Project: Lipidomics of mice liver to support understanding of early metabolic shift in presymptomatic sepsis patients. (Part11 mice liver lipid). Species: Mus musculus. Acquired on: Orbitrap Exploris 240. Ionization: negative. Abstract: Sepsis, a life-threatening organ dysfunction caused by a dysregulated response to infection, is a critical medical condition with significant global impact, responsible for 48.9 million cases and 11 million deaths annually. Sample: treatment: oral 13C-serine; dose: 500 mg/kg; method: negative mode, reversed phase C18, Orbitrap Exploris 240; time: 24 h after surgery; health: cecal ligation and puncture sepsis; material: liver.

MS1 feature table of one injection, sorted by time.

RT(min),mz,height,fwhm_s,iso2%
8.90,348.984,7.3e4,47,-
8.90,922.577,6.0e4,7,-
8.91,852.470,1.0e5,8,-
8.91,391.031,7.1e4,5,-
8.91,920.458,6.9e4,10,-
8.92,842.591,1.3e5,10,-
8.92,300.013,7.3e4,16,-
8.92,305.917,5.7e4,67,-
8.93,271.007,2.1e5,7,-
8.93,1213.516,8.2e4,14,-
8.93,858.487,6.3e4,9,-
8.94,776.600,2.5e5,9,-
8.94,1145.527,1.9e5,13,-
8.94,1031.546,1.4e5,13,-
8.94,1089.126,8.4e4,6,-
8.94,1022.199,6.0e4,9,-
8.94,1196.466,5.8e4,16,-
8.95,1020.520,9.3e4,14,51
8.95,1082.489,8.5e4,14,-
8.95,344.135,7.8e4,9,-
8.95,449.312,6.1e4,9,-
8.95,757.538,5.8e4,12,-
8.96,491.359,2.9e5,12,-
8.96,871.565,2.4e5,11,-
8.96,1082.554,2.2e5,14,-
8.96,1060.561,1.4e5,13,-
8.96,1212.512,9.6e4,15,-
8.96,1098.526,8.5e4,13,-
8.96,467.189,7.6e4,16,-
8.96,878.445,7.4e4,5,-
8.96,1268.464,6.7e4,14,-
8.96,1222.465,6.5e4,9,-
8.96,1162.501,6.3e4,12,-
8.96,291.200,6.1e4,13,-
8.96,725.521,5.9e4,7,-
8.96,1170.525,5.6e4,11,-
8.98,962.553,3.3e5,11,-
8.98,1144.525,3.3e5,13,-
8.98,1085.127,2.1e5,9,85
8.98,1012.571,1.5e5,12,-
8.98,932.557,1.3e5,11,-
8.98,1274.482,1.3e5,6,-
8.98,1000.523,1.3e5,10,-
8.98,1108.553,1.2e5,11,-
8.98,313.078,9.2e4,16,-
8.98,1160.498,9.1e4,14,-
8.98,1015.509,8.7e4,11,-
8.98,212.947,7.5e4,17,-
8.98,856.598,7.4e4,11,-
8.98,1080.551,6.8e4,12,-
8.98,1150.545,6.4e4,14,-
8.99,878.704,2.3e5,9,-
8.99,949.588,2.0e5,11,-
8.99,1026.527,1.8e5,11,-
8.99,878.681,1.7e5,8,-
8.99,1092.510,1.5e5,13,-
8.99,777.602,1.1e5,8,-
8.99,789.584,8.9e4,11,-
8.99,819.577,7.1e4,4,-
8.99,1336.450,6.6e4,13,-
8.99,219.651,6.0e4,11,-
9.00,1138.508,3.1e5,11,-
9.00,225.897,3.1e5,3,-
9.00,1066.515,2.9e5,9,-
9.00,1083.565,2.9e5,10,-
9.00,231.932,2.6e5,13,-
9.00,512.167,2.6e5,3,39
9.00,1065.524,2.5e5,4,-
9.00,271.921,2.1e5,3,-
9.00,205.988,2.1e5,5,-
9.00,1069.517,1.9e5,7,-
9.00,229.874,1.9e5,9,-
9.00,522.195,1.8e5,5,-
9.00,239.903,1.3e5,9,-
9.00,1137.505,1.3e5,10,-
9.00,201.071,1.1e5,11,-
9.00,1134.501,1.1e5,14,-
9.00,281.950,1.1e5,6,-
9.00,626.252,9.7e4,6,-
9.00,907.207,9.1e4,9,-
9.00,891.569,8.4e4,12,-
9.00,1199.477,8.1e4,7,-
9.00,850.559,7.6e4,5,-
9.00,1205.493,6.9e4,5,-
9.00,1267.460,6.8e4,9,-
9.00,299.919,6.7e4,18,-
9.00,1202.486,6.0e4,14,-
9.00,881.656,6.0e4,7,-
9.00,318.937,5.6e4,18,-
9.01,494.245,3.5e5,24,-
9.01,203.087,2.8e5,12,-
9.01,1026.163,1.2e5,8,-
9.01,1083.494,8.0e4,14,-
9.01,1023.525,8.0e4,11,-
9.01,1079.547,7.6e4,13,-
9.01,880.539,6.9e4,8,-
9.01,953.537,6.3e4,13,-
9.01,1028.159,6.1e4,11,-
9.01,227.493,5.7e4,13,-
9.02,998.525,2.8e5,11,-
